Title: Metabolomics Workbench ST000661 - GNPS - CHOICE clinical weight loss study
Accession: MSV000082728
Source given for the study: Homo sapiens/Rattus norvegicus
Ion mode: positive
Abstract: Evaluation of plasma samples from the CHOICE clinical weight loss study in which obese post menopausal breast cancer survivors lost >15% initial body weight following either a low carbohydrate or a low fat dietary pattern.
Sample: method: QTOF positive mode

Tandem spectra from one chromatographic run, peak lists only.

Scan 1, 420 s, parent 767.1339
strong (>30%): 627.5354
medium (5-30%): 184.0728 262.2509 339.2900 341.2996 577.5109 603.5234 625.5080 625.5303 723.4966

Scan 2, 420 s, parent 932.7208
strong (>30%): 605.4748 932.7174
medium (5-30%): 293.2120 659.4502 897.6800 915.6885
weak (<5%): 184.0741 275.2012 367.2492 587.4680 641.4500 863.6736 879.6721 915.7308

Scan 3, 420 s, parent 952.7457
strong (>30%): 952.7438
medium (5-30%): 467.3731 589.4814 849.6981 867.7079 934.7336
weak (<5%): 573.4887 611.4631 627.4628 743.5772 753.6026 767.6191 783.6111 883.7029

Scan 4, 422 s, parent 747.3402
strong (>30%): 184.0731
medium (5-30%): 125.0004 185.0752 605.5406 606.5438
weak (<5%): 604.5353 745.2428

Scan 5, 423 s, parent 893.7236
strong (>30%): 893.7222
medium (5-30%): 611.4611 779.6221 875.7129
weak (<5%): 564.4664 602.5229 613.4810 615.4824 629.4781 708.6043 779.6668 833.5974 840.6213 858.6614

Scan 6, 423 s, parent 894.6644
strong (>30%): 836.6152 894.6724
medium (5-30%): 184.0721 876.7158
weak (<5%): 579.3870 599.5381 611.4707 612.4678 617.5103 709.6136 780.6168

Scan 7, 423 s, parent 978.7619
strong (>30%): 978.7604
medium (5-30%): 615.4974 893.7210 960.7492
weak (<5%): 493.3875 599.5029 611.4680 627.4601 769.5978 779.6170 785.5944 809.6274 875.7145 909.7145

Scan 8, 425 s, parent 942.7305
strong (>30%): 907.6972 942.7283
medium (5-30%): 597.4935 613.4828 627.4623 629.4780 632.4957 748.6124 785.5929 807.6138 825.6275 889.6918 924.6997 925.7123

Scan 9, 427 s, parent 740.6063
strong (>30%): 363.2878 577.5089 599.5328 740.5989
medium (5-30%): 361.2745 378.2750 411.3441 461.3634 467.3308 505.3849 533.4290 591.5328 599.5034 738.2172

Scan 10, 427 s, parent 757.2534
strong (>30%): 364.2601 389.3044
medium (5-30%): 266.2834 279.2677 611.5378
weak (<5%): 121.0980 131.0910 203.1800 213.1725 284.2910 358.3102 361.2708 388.0602 438.2955

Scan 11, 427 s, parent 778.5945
strong (>30%): 389.3046 390.2766 637.5552
medium (5-30%): 184.0723 385.2731 386.2766 387.2798 392.2918 393.2941 512.3112
weak (<5%): 292.2991 394.2987 760.5610 762.6014

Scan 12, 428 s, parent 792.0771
strong (>30%): 184.0696 389.3033 606.5476
medium (5-30%): 185.0795 186.0787 292.2960 336.3287 387.2798 390.2785 602.5173 605.5509 651.5465 773.5692 774.5856

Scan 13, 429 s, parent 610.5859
strong (>30%): 338.2755 575.4935
medium (5-30%): 311.2571 312.2620 313.2634 337.2741 339.2803 593.5063 610.5794
weak (<5%): 59.0638 264.2675 573.4841 574.4890 592.5640

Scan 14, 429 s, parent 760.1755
strong (>30%): 184.0730
weak (<5%): 86.0988 124.9995 741.6260

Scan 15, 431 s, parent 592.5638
strong (>30%): 574.4908 592.5663
medium (5-30%): 264.2688 311.2554 313.2784 337.2771 338.2802 482.4365 500.4543 518.4614 562.5529 574.5505 590.6072
weak (<5%): 335.2556

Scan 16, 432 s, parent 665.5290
strong (>30%): 145.1025 203.1753 269.2237 287.2405 337.2734 403.3025 647.4982
medium (5-30%): 71.0896 121.1021 143.0875 149.0908 361.2764 383.2376 630.5307

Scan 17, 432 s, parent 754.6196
strong (>30%): 361.2737 362.2774 363.2805 393.2957 613.5522
medium (5-30%): 392.2927 394.2990 736.5552
weak (<5%): 203.1780 295.3191 339.2900 485.2879 486.2878 612.5436

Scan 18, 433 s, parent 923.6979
strong (>30%): 905.6879 923.6938
medium (5-30%): 277.2160 293.2106 613.4811 629.4791 643.4562
weak (<5%): 601.5172 602.5216 625.4491 641.4418 729.5547

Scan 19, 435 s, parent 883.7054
strong (>30%): 883.7020
medium (5-30%): 277.2156 589.4825 627.4612 865.6914
weak (<5%): 313.2724 467.3859 513.3577 573.4929 605.4824 606.5566 609.4507 759.5748 769.5999

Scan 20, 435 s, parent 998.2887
strong (>30%): 998.2894
medium (5-30%): 281.0529 341.0161 355.0706 371.0991 429.0896 445.1218 503.1071 963.2573
weak (<5%): 266.9996 415.0388 531.3914 599.5035 875.6796

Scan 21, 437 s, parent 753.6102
strong (>30%): 361.2751 362.2787 392.2937 393.2974 612.5443
medium (5-30%): 203.1799 294.3163 295.3198 484.2841 485.2878 735.5536 751.1716
weak (<5%): 307.3003 308.3038

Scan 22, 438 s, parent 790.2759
strong (>30%): 184.0737
medium (5-30%): 125.0004 185.0768
weak (<5%): 86.0984 186.0786 605.5505 787.1207

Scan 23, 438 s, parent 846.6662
strong (>30%): 788.6165
medium (5-30%): 184.0745 575.5068 599.5066 601.5197 661.6046 828.6703
weak (<5%): 573.3791 705.5847 811.6381

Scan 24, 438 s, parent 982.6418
strong (>30%): 788.6169
medium (5-30%): 184.0727
weak (<5%): 894.6014

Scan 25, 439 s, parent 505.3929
strong (>30%): 505.3892
medium (5-30%): 413.3470 487.3801
weak (<5%): 119.0819 133.0979 135.1198 147.1148 185.1342 243.2068 277.2087 395.3314 407.3239 431.3548 431.3767

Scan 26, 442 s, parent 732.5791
strong (>30%): 435.3105 599.5018 732.5778
medium (5-30%): 184.0737 591.5580 715.5493
weak (<5%): 263.2386 337.2726 433.2992 437.3199 475.3271 573.4860 601.5233 697.5378

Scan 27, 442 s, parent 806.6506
strong (>30%): 806.6522
medium (5-30%): 184.0730 507.3685 509.3814 601.5186 626.5852 665.5822 771.6111
weak (<5%): 227.1275 264.2682 416.3240 644.5949 788.6287 789.6288

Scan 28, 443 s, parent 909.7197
strong (>30%): 891.7066 909.7164
medium (5-30%): 615.4974 627.4595
weak (<5%): 277.2147 293.2140 599.5022 609.4514 629.4775 631.4942 777.5974 785.5917 795.6116 873.7024

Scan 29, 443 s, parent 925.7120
strong (>30%): 907.7018 925.7114
medium (5-30%): 615.4965 631.4921 643.4537 645.4708
weak (<5%): 277.2157 293.2103 491.3736 627.4574 629.4787 753.5988 809.6246 889.6909

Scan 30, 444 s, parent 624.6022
strong (>30%): 624.5942
medium (5-30%): 59.0643 264.2682 326.2768 327.2547 338.2770 379.2835 589.5132 607.5190
weak (<5%): 282.2786 327.2786 547.4752 548.5419 606.5658

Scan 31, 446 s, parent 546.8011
strong (>30%): 237.1131 264.2705

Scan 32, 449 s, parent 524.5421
strong (>30%): 268.2996 524.5388
medium (5-30%): 256.2661 286.3069 506.5330
weak (<5%): 116.9679 184.0875 522.8851

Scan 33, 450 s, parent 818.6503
strong (>30%): 633.5819 818.6409
medium (5-30%): 491.4085 521.3840 601.5204 629.4775 656.6172 783.6149 800.6375
weak (<5%): 293.2121 501.3575 519.3670 603.5329 801.6197

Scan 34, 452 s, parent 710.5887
strong (>30%): 710.5807
medium (5-30%): 389.3048 411.2722 411.3107 437.3241 439.3390 465.3199 465.3578 493.3893 521.4570 549.4897 577.5120 693.5458
weak (<5%): 436.3146

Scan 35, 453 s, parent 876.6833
strong (>30%): 876.6788
medium (5-30%): 519.3647 577.5195 603.5320
weak (<5%): 575.5033 576.4985 599.5021 601.5145 602.5217 781.6035 830.6454 841.6620 858.6915 873.9258

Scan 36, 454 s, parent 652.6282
strong (>30%): 652.6233
medium (5-30%): 297.2795 311.2963 353.2701 354.2733 355.2752 379.2838 380.2901 381.2919 547.4592 574.4931 575.4949 635.5150
weak (<5%): 650.4778

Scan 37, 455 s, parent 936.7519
strong (>30%): 936.7499
medium (5-30%): 467.3737 489.3577 505.3510 507.4048 573.4874 589.4811 611.4661 767.6182 849.6949 851.7100 867.7060 900.7311 918.7329

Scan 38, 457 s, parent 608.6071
strong (>30%): 440.2085 496.2690 552.3333
medium (5-30%): 264.2703 311.2563 327.0803 383.1491 384.1448 439.2027 495.2698 551.3254 573.4901 575.5099 590.5815

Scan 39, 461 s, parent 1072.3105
strong (>30%): 1072.3065
medium (5-30%): 281.0505 341.0190 355.0698 371.1022 429.0891 445.1187 503.1084 1037.2728
weak (<5%): 221.0840 266.9990 519.1385 577.1246 615.4854

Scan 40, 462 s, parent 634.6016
strong (>30%): 264.2677 337.2721 599.5030 617.5157
medium (5-30%): 261.2267 262.2523 282.2827 294.2115 339.2949 377.2695 546.4518 601.5200 602.5164 616.6022

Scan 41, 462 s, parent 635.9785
strong (>30%): 337.2746 339.2904 601.5208 619.5309
weak (<5%): 263.2346 265.2495 336.2130

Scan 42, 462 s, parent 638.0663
strong (>30%): 340.2933 602.5225
medium (5-30%): 337.2746 338.2779 339.2904 620.5343

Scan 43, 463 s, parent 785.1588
strong (>30%): 264.2674 265.2715 604.5992 622.6019 643.5953
medium (5-30%): 252.2650 266.2779 357.3553 592.5947 602.5870 603.5838 603.6135 606.6046 606.6226

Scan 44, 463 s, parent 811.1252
strong (>30%): 184.0746 627.5876 630.6096 751.5810
medium (5-30%): 264.2689 265.2736 605.5444 618.6123 629.6112 647.6177 648.6295 750.5765 750.5999 775.6337

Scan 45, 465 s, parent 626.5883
strong (>30%): 262.2525 626.5858
medium (5-30%): 264.2673 280.2641 591.5266 608.5770
weak (<5%): 250.2530 282.2759 327.2883 328.2925 329.2960 338.2764 339.2804 596.5733

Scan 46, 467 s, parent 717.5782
strong (>30%): 717.5811
medium (5-30%): 59.0647 184.0767 319.1930 321.2148 337.2724 657.4849 699.5400
weak (<5%): 365.3048 365.3181 461.3181 489.3649 627.5383 699.6042

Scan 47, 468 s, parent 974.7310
strong (>30%): 974.7312
medium (5-30%): 575.5062 780.5939 956.7349
weak (<5%): 195.0352 361.2730 601.5117 632.6376 675.4505 677.4622 921.6860 939.6976 949.7175 957.6959

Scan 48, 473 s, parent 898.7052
strong (>30%): 898.7047
medium (5-30%): 599.5033 601.5193 880.6963
weak (<5%): 575.5063 577.5215 600.5082 603.5411 618.4463 713.6370 862.6774 862.7150 881.6876 881.7632

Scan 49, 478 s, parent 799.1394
strong (>30%): 264.2719 265.2732 618.6088
medium (5-30%): 217.0200 463.3446 465.3643 489.3727 601.5188 606.6013 616.5998 617.6078 620.6209 635.6164 636.6161

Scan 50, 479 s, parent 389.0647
strong (>30%): 116.9684 195.0360
medium (5-30%): 371.0544
weak (<5%): 134.9781 152.9878 389.0652

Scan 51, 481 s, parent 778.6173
strong (>30%): 478.3607 479.3660 480.3747 481.3677 504.3752 505.3667 575.5016 603.5255 761.6205
medium (5-30%): 477.3552 503.3758 577.5106 602.5200 743.6075

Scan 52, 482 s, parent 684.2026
strong (>30%): 429.0895 684.2039
medium (5-30%): 221.0856 281.0512 341.0182 355.0701
weak (<5%): 147.0656 207.0328 267.0002 295.1045 324.9883 359.0269 400.9851 489.0588

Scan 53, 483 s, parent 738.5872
strong (>30%): 439.3032 465.3194 577.5181
medium (5-30%): 438.3304 439.3354 465.3545 467.3754 493.3855 549.4875 605.5394
weak (<5%): 437.3257 479.3707 604.5358 703.5824

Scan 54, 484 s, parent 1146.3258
strong (>30%): 1146.3284
medium (5-30%): 355.0713 371.1013 429.0887 445.1211 1111.2875
weak (<5%): 267.0011 281.0525 341.0179 503.1091 519.1372 577.1271 741.1977 1111.3502

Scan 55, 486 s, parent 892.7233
strong (>30%): 892.7208
medium (5-30%): 547.4715 561.4524 613.4822 717.5626 841.6917
weak (<5%): 184.0735 277.2169 439.3426 489.3583 491.3752 629.4797 823.6810 857.6863

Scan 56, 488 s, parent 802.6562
strong (>30%): 184.0740 503.3744 505.3900 785.6310
medium (5-30%): 185.0768 529.3865 601.5200 767.6213
weak (<5%): 263.2386 575.5011 784.6250 784.6730 800.1418

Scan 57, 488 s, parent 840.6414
strong (>30%): 195.0365 543.4058 655.5677 781.6147 823.6473
medium (5-30%): 184.0740 481.3569 491.3655 507.3673 519.4060 577.5219 599.5045 657.6287 780.6171

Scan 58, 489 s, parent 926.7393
strong (>30%): 926.7415
medium (5-30%): 908.7305 909.7195
weak (<5%): 597.4889 599.5012 611.4667 613.4831 615.5038 627.4608 628.4674 629.4767 646.4858 873.6973 891.7089

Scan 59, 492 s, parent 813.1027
strong (>30%): 264.2682 265.2723 632.6242 650.6378
medium (5-30%): 252.2720 266.2760 491.3735 493.3874 601.5272 620.6247 630.6135 631.6224 633.6389 634.6419

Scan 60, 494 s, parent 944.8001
strong (>30%): 599.5036 613.4827 769.5983 893.7233
medium (5-30%): 489.3582 491.3730 529.3889 629.4772 645.4720 647.4880 779.6185 875.7131 909.7160 927.7269
